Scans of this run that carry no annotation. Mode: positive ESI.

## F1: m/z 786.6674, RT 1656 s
184.073 41
408.296 6
409.304 2
433.303 2
476.358 29
520.421 3
562.419 100
588.483 4
632.547 3
674.544 76
771.647 2
786.670 91

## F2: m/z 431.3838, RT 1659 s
131.154 4
149.143 5
163.208 8
173.164 27
191.215 9
208.200 4
209.202 13
227.239 5
228.289 20
244.148 100
245.146 5
319.158 3
320.999 7
385.728 3
386.470 3

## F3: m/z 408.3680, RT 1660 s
155.084 3
214.268 2
221.267 81
223.167 2
234.269 2
266.329 100
280.756 4
353.431 3
361.663 4
366.433 3
371.237 2
379.454 5
380.803 4
392.288 8
406.465 62

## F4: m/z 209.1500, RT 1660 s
95.102 8
107.102 3
109.133 4
111.121 5
131.133 4
132.975 3
163.153 13
163.830 3
167.167 3
173.156 50
173.802 11
181.188 3
191.185 100
192.111 9

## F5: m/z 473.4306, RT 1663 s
123.072 6
209.253 3
221.262 3
239.280 4
295.236 3
308.913 3
331.698 3
335.395 5
410.710 6
417.427 96
418.501 6
437.720 6
438.691 3
441.390 6
445.425 8
455.512 100
456.389 27
464.905 3

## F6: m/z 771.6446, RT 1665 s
184.112 12
587.843 11
617.596 14
631.835 43
633.841 12
660.756 75
661.736 27
671.535 95
686.863 14
712.736 13
714.870 15
727.589 100
728.930 15
729.887 24
737.836 11
753.870 11
754.864 79
755.804 23

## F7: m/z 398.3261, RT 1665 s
381.468 100

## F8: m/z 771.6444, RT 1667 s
329.336 16
387.659 15
429.255 16
483.535 13
503.785 12
658.783 28
659.891 100
683.920 19
692.864 12
697.908 26
711.768 45
712.991 14
713.789 27
728.150 12
735.903 16
739.816 21
753.799 95
754.870 69

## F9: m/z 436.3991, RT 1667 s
180.046 12
209.862 17
225.993 9
233.852 8
249.211 8
303.270 10
308.988 21
310.309 15
312.278 10
315.128 15
338.674 11
362.427 13
380.425 48
390.701 100
392.994 13
399.708 13
400.702 18
421.656 10

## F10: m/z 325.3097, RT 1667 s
95.086 32
97.101 22
99.081 10
107.086 10
109.101 37
111.081 13
111.117 18
121.101 14
123.117 39
125.133 10
129.091 25
137.133 21
149.133 12
151.148 10
157.123 14
269.154 13
307.299 16
325.308 100

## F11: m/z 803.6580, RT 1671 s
210.255 20
413.477 51
447.358 22
465.346 14
519.399 18
620.097 11
690.896 17
691.813 100
701.602 12
729.835 17
740.788 13
743.835 21
754.998 13
760.919 15
771.813 35
774.875 16
785.737 83
786.683 31

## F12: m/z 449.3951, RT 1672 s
95.086 2
97.101 2
109.101 4
123.117 4
137.133 2
149.060 2
151.149 2
225.146 5
239.198 5
279.229 2
294.316 72
295.319 84
337.271 23
351.324 13
391.354 5
449.397 100

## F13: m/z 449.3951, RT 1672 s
127.110 10
149.189 12
191.190 14
217.232 10
223.081 10
225.254 55
226.133 10
239.294 28
281.174 14
296.329 29
336.670 16
389.481 48
392.751 34
393.438 100
403.496 23
413.499 62
432.458 53
433.355 16

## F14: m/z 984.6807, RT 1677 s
199.236 63
243.288 8
271.324 10
287.290 5
331.302 14
459.529 8
487.505 6
503.551 9
531.562 7
547.549 6
573.612 4
575.577 5
769.804 4
785.814 5
871.968 7
949.874 5
967.183 25
967.944 100

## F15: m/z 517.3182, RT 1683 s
376.460 6
377.356 28
391.308 28
433.465 8
457.510 7
458.440 5
459.496 14
461.500 15
471.669 6
481.589 11
485.580 6
487.541 5
489.267 6
495.895 5
498.565 18
499.563 100
500.544 9
509.015 7

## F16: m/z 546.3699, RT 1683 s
433.511 9
455.439 6
459.381 100
461.783 6
462.470 8
472.653 5
483.551 10
486.412 7
487.522 11
488.766 11
489.853 23
501.474 13
502.553 6
511.453 16
527.649 42
528.597 95
529.633 67
538.317 5

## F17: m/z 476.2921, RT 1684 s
195.249 5
347.361 3
363.439 2
364.448 12
385.384 4
419.338 2
420.433 4
431.506 2
441.438 33
458.660 22
459.507 100
460.409 2

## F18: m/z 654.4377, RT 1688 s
195.128 9
196.239 100
196.959 4
582.386 5
591.551 3
594.672 3
595.714 3
596.710 3
636.795 11
637.552 27
645.581 4

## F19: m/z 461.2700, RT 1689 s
109.100 2
135.081 2
149.060 4
348.142 4
349.148 7
403.195 3
404.206 28
405.209 100
443.393 3
461.271 23

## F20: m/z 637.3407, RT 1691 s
165.031 13
229.099 2
239.083 2
241.063 7
297.125 12
353.188 94
525.219 23
581.281 99
637.343 100

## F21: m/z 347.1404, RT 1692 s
123.109 4
165.191 6
291.249 100
292.125 8

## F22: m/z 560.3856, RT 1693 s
392.422 19
460.471 9
461.501 17
475.539 9
483.561 7
486.593 8
497.607 10
500.696 9
501.654 8
502.597 16
504.460 9
514.664 8
515.568 14
524.599 10
525.593 17
541.655 45
542.640 100
543.573 38

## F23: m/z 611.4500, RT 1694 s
149.045 13
199.133 15
213.149 16
221.084 21
222.085 11
239.095 14
240.096 8
281.051 7
282.053 8
285.010 14
286.010 9
299.061 14
300.063 12
309.279 41
355.070 63
356.070 100
401.986 7
416.036 11

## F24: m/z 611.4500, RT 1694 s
355.250 19
356.279 31
357.340 2
553.776 4
571.122 4
578.332 3
587.224 5
593.705 9
594.680 100
595.602 4

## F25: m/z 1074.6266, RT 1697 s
265.315 8
549.559 28
793.703 3
832.849 4
833.681 100
834.564 5
935.176 7
947.963 3
962.027 6
963.188 8
990.013 8
1013.173 3
1039.933 3
1043.033 3
1047.925 3
1056.276 5
1057.194 7
1057.971 10

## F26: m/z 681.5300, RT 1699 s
97.101 3
102.068 3
117.091 5
124.081 5
131.071 5
133.086 48
140.143 4
155.100 3
177.112 20
184.074 7
253.139 4
376.260 4
417.373 3
475.416 3
489.430 4
510.370 22
594.427 100
681.533 27

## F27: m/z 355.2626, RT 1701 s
83.110 3
115.120 13
123.150 6
137.121 3
175.216 3
185.236 5
200.209 5
201.178 2
267.131 4
269.316 14
271.310 9
273.340 5
281.311 7
285.322 2
299.320 100
300.173 3
313.361 7
338.392 9

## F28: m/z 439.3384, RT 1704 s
123.148 5
138.118 4
183.209 4
209.242 7
233.195 4
239.302 4
267.278 5
271.221 6
355.384 4
365.421 14
379.454 17
383.387 44
393.482 7
397.378 4
411.502 4
420.502 34
421.482 100
422.392 10

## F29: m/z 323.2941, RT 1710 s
95.086 62
97.101 33
109.101 92
111.117 23
113.060 62
123.080 31
123.117 82
127.075 24
137.096 37
137.132 66
141.091 21
151.112 24
151.148 46
155.107 29
165.164 21
179.143 23
305.283 32
323.292 100

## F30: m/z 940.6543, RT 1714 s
199.208 50
227.205 100
227.848 15
243.300 2
271.251 3
331.244 5
340.090 5
359.368 4
459.473 4
487.511 5
503.559 4
531.485 2
566.326 59
567.382 2
584.273 5
923.213 12
923.843 34

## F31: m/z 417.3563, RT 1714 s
109.093 3
111.141 4
119.077 5
123.156 3
129.084 9
131.099 15
149.126 22
151.166 5
167.136 100
167.815 8
295.319 2
333.226 2
361.329 43
363.447 3
399.480 54
400.470 4

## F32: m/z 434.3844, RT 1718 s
109.052 5
119.126 3
125.169 4
150.178 3
152.164 2
191.247 5
239.179 2
312.314 2
321.256 5
323.123 6
349.288 2
374.439 5
377.448 8
389.436 3
399.440 3
402.655 3
417.478 100
418.152 6

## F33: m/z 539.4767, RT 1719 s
283.291 7
451.510 10
476.724 6
477.508 5
478.689 5
479.572 25
482.763 9
483.500 13
493.667 9
494.581 22
503.729 10
504.803 7
506.195 29
507.384 10
520.660 14
521.615 82
522.431 100
523.316 5

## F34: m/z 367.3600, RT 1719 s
99.121 22
165.162 100
165.815 22
167.194 25
183.215 24
311.380 68
324.392 19
339.285 32

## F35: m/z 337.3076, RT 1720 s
109.131 22
123.141 33
127.030 9
137.145 20
139.179 13
149.171 8
151.197 30
161.166 9
165.206 26
175.210 10
191.237 9
203.226 9
211.218 17
217.267 7
239.275 15
253.316 24
281.347 29
301.351 100

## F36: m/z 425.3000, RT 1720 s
135.080 1
140.143 36
141.147 19
142.150 1
149.060 1
177.127 3
217.159 1
219.137 1
225.182 2
325.235 2
341.247 5
369.247 3
397.311 1
406.406 1
425.305 100

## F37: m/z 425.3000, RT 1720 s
141.144 11
177.199 4
195.184 5
217.270 4
219.159 6
313.309 6
325.358 5
341.374 27
365.426 3
367.402 5
368.454 3
369.367 100
370.217 3
380.450 2
407.471 26
408.497 4

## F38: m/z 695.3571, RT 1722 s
102.128 100
184.074 2
425.189 3
481.250 13
499.262 18
510.369 3
537.313 20
555.324 29
583.319 8
593.376 16
594.428 2
595.430 3
611.387 14
639.382 20

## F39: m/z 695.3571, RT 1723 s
481.419 5
537.420 26
582.629 2
583.482 5
593.531 75
594.624 19
595.583 17
596.551 4
597.720 4
611.578 5
621.670 4
635.660 8
637.589 6
639.516 100
640.187 7
676.824 11
677.623 49
678.631 3

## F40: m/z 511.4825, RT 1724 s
269.266 9
353.373 4
385.432 23
389.463 5
409.445 6
427.461 25
450.443 6
451.551 23
455.371 32
466.563 13
467.567 6
475.536 11
479.570 15
481.717 5
483.553 4
493.539 100
494.572 27
502.850 6

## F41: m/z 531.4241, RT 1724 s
140.107 58
223.130 3
265.177 37
377.256 5
377.302 25
404.277 11
419.300 100
531.427 30

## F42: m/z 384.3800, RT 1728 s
135.071 6
175.211 24
216.177 8
233.258 6
321.361 7
337.343 29
341.776 9
367.437 100
368.195 9

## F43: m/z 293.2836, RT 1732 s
95.086 10
97.065 10
97.101 13
107.086 7
109.101 17
111.117 8
121.101 8
123.117 19
125.096 12
135.117 4
137.132 10
139.112 5
149.132 9
151.148 6
167.143 15
191.179 12
275.274 12
293.281 100

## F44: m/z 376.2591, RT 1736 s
110.113 23
149.155 5
165.162 5
191.242 5
207.244 9
208.232 5
221.282 8
236.291 33
250.249 41
292.348 13
293.313 35
302.339 13
316.351 7
320.331 11
331.329 7
357.437 24
358.406 100
359.303 28

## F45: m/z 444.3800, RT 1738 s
109.101 23
123.117 5
156.176 4
188.127 6
212.239 5
215.224 5
296.332 23
300.326 59
311.296 8
332.149 8
356.352 5
370.368 6
384.386 6
386.363 10
387.207 16
388.211 100
398.397 5
426.431 40

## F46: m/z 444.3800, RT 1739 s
318.350 10
342.418 2
346.430 2
366.754 4
387.467 23
388.430 100
389.355 6
399.472 7
408.690 9
427.488 26
428.236 2

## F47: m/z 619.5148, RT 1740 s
98.097 4
140.107 4
311.219 3
353.266 58
379.281 3
393.297 3
433.328 3
435.343 4
464.407 2
465.391 31
507.389 100
619.518 27

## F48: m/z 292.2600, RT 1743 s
95.086 1
106.918 1
109.101 1
123.117 1
140.143 1
151.150 1
180.175 1
193.171 1
235.219 1
260.238 1
274.254 1
292.261 100

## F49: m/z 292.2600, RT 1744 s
124.099 16
135.158 15
137.167 35
151.038 42
152.127 14
163.186 14
193.230 66
194.236 16
207.263 36
219.259 12
220.258 23
222.258 23
232.261 47
233.239 25
249.281 16
250.187 24
273.337 90
275.338 100

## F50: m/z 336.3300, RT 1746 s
111.142 18
194.232 15
195.183 6
203.243 10
206.242 18
220.275 16
279.350 7
280.328 16
317.680 8
319.378 100

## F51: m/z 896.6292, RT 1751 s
199.226 59
227.280 100
331.329 3
459.440 2
487.510 4
503.470 3
531.574 3
837.750 3
878.999 8
879.819 34

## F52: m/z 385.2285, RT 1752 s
189.091 2
189.127 2
201.128 1
215.143 1
217.122 4
218.126 1
231.138 1
235.125 1
253.135 1
300.326 2
315.229 1
324.326 1
329.167 5
330.170 2
350.378 1
367.375 1
368.389 12
385.230 100

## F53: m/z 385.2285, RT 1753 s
138.135 15
185.151 12
190.232 13
201.188 20
202.141 9
203.164 15
217.194 100
218.147 43
231.230 11
245.273 9
257.276 8
259.275 10
311.375 8
312.359 17
330.349 33
341.390 23
367.434 97
369.391 32

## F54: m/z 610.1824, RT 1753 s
140.143 5
149.045 45
167.056 16
221.084 49
225.043 7
239.095 34
266.998 5
268.979 5
281.051 24
285.010 98
297.279 4
299.062 51
344.976 15
355.070 100
359.029 3
400.985 21
415.037 9
418.996 19

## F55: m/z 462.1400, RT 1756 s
251.295 3
337.358 3
350.398 4
377.449 3
378.377 2
399.445 4
403.493 6
404.494 8
405.444 14
406.337 8
415.491 5
417.441 8
426.485 6
427.500 4
430.453 3
433.672 4
443.525 70
445.347 100

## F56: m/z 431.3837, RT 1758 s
95.127 3
147.135 3
149.152 5
173.202 18
173.834 3
209.245 9
211.252 5
229.231 7
243.247 6
244.284 100
245.008 12
272.306 8
319.157 3
321.033 6
343.275 8
385.853 3

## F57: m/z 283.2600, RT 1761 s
129.076 26
133.151 21
142.144 12
149.137 20
151.151 37
165.108 25
185.213 54
205.261 16
207.250 38
208.262 11
227.264 63
248.281 100
249.293 14

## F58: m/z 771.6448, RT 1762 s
386.474 12
529.739 13
630.784 20
654.000 13
659.732 88
683.811 12
686.894 16
695.938 13
697.835 13
711.747 13
712.567 22
713.804 34
726.765 27
727.629 15
740.103 17
753.859 100
754.673 22
762.898 19

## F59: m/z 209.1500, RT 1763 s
81.100 7
111.140 4
125.166 4
127.121 2
135.117 2
147.163 4
149.182 19
163.197 17
166.206 3
167.180 5
191.186 100
192.154 17

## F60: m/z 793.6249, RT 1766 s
382.371 12
423.432 12
493.552 12
545.585 11
561.701 20
606.528 12
631.611 13
681.784 46
705.865 17
729.800 25
733.789 41
734.831 15
735.747 15
747.862 17
761.844 16
775.720 100
776.426 20
793.628 83

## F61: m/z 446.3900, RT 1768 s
244.262 3
317.309 6
342.118 3
371.256 4
372.454 5
373.384 30
374.417 3
383.404 11
389.426 7
390.425 12
400.407 6
402.460 4
411.455 7
414.429 4
418.429 5
428.469 58
429.382 29
430.241 100

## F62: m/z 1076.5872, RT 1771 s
285.328 4
325.259 6
341.311 8
475.482 3
569.569 5
609.523 6
625.618 16
741.681 7
755.629 3
759.655 16
775.574 7
909.686 23
947.813 4
985.782 4
1003.811 10
1041.899 24
1058.870 8
1059.837 100

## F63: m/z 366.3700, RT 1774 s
113.139 22
151.175 23
154.169 30
227.289 64
240.991 77
242.229 58
253.297 52
255.178 91
264.317 25
269.172 100
270.280 23
283.262 49
309.386 39
311.196 40
320.349 25
321.652 74
339.172 22

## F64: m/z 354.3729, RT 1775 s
81.098 6
111.140 19
125.168 8
175.132 75
267.086 11
280.321 6
308.766 8
310.365 14
337.364 100

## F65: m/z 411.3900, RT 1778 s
109.107 11
135.093 15
138.153 100
139.165 14
151.068 14
217.146 16
271.169 12
287.269 39
289.349 47
327.399 16
369.411 13
397.296 40

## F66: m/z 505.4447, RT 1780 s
281.340 30
393.430 100
394.044 7
487.597 5

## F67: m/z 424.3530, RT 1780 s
111.141 7
140.131 100
151.011 10
163.199 7
298.336 9
312.389 13
394.453 12
408.336 9
416.157 9

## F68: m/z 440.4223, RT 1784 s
123.159 2
137.096 2
174.210 2
282.318 3
328.391 4
356.096 2
358.394 14
367.447 4
380.419 11
381.664 3
383.359 7
384.335 21
398.461 3
404.467 11
406.760 2
422.507 100
423.458 80
424.436 3

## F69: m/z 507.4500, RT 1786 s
127.073 1
239.198 2
240.202 1
281.196 2
282.203 4
283.206 1
351.323 4
352.327 4
393.321 1
394.328 11
395.331 8
492.428 1
507.457 100

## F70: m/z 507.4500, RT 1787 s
281.293 10
282.317 20
283.321 6
394.477 100
395.469 56
489.593 3

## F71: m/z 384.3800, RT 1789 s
124.104 23
165.216 36
175.201 96
209.226 51
268.320 31
298.253 36
327.257 33
328.279 100
336.731 21
340.654 63
341.653 37

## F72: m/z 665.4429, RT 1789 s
140.144 13
184.073 62
492.408 12
495.266 18
496.270 38
497.272 39
533.451 30
534.444 32
535.444 20
538.479 11
552.329 13
553.334 59
591.495 27
604.526 14
605.513 52
609.396 30
646.569 76
647.578 100

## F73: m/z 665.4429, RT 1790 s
492.672 3
533.606 6
534.672 4
535.595 3
552.562 4
553.484 7
589.707 3
591.632 8
604.708 11
605.693 26
607.658 8
608.616 17
609.577 40
633.771 3
646.719 100
647.721 60
648.622 7
656.413 3

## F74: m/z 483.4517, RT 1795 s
183.198 4
225.246 3
227.273 5
255.181 21
357.308 7
399.480 4
407.471 5
409.488 9
427.338 60
428.466 6
436.665 3
439.694 4
447.541 12
448.438 4
455.241 3
465.567 100
466.544 30
468.663 3

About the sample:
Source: Homo sapiens
Acquired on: LTQ Orbitrap Velos
Material: primary human airway epithelial cells
Treatment: icMERS-CoV infection
Time: 12 h
Method: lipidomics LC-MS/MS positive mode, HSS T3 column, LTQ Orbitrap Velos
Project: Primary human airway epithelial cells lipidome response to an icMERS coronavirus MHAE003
